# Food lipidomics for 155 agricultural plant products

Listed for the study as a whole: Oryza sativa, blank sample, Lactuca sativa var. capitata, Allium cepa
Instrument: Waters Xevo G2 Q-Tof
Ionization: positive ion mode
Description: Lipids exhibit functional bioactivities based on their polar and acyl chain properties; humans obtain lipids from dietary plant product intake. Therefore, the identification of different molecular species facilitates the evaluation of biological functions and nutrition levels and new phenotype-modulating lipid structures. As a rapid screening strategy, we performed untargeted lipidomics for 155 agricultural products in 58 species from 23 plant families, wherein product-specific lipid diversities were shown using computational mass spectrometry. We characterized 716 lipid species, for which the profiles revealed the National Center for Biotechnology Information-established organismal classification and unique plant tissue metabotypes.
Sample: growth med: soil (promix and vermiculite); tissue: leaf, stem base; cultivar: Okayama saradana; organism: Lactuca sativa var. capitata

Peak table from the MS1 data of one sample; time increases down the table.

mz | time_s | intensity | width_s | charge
575.387 | 90 | 3.0e2 | 2 | -
149.935 | 90 | 6.8e2 | 2 | -
547.372 | 90 | 3.4e2 | 2 | -
534.356 | 90 | 3.1e2 | 2 | -
553.281 | 91 | 7.3e2 | 3 | -
411.272 | 91 | 3.7e2 | 2 | -
181.123 | 91 | 4.4e2 | 1 | -
190.964 | 92 | 3.8e2 | 1 | -
690.501 | 92 | 3.3e2 | 2 | -
516.322 | 92 | 3.2e2 | 1 | -
995.784 | 92 | 7.9e2 | 2 | -
383.261 | 92 | 3.2e2 | 2 | -
575.398 | 92 | 3.0e2 | 2 | -
188.955 | 92 | 9.3e2 | 2 | -
348.240 | 92 | 3.6e2 | 4 | -
197.000 | 92 | 3.3e2 | 3 | -
602.424 | 93 | 4.7e2 | 2 | -
516.333 | 93 | 4.5e2 | 2 | -
181.124 | 93 | 4.4e2 | 3 | -
118.085 | 93 | 3.2e2 | 2 | -
1327.418 | 93 | 5.8e2 | 2 | -
1327.746 | 93 | 3.7e2 | 2 | -
995.317 | 93 | 7.7e2 | 2 | -
574.400 | 93 | 3.6e2 | 2 | -
538.317 | 94 | 6.1e2 | 2 | -
553.272 | 94 | 5.9e2 | 2 | -
538.288 | 94 | 4.0e2 | 2 | -
149.019 | 94 | 3.6e2 | 2 | -
348.234 | 94 | 3.5e2 | 2 | -
996.308 | 94 | 1.3e3 | 4 | -
1327.065 | 94 | 4.8e2 | 4 | 1
243.212 | 94 | 4.5e2 | 4 | -
497.316 | 94 | 1.1e3 | 3 | -
269.247 | 94 | 4.3e2 | 4 | -
1327.403 | 94 | 4.2e2 | 2 | -
1327.759 | 94 | 3.4e2 | 2 | -
585.418 | 95 | 1.2e3 | 2 | -
515.321 | 95 | 6.8e2 | 3 | 1
170.127 | 95 | 4.7e2 | 5 | -
301.218 | 95 | 3.9e2 | 2 | -
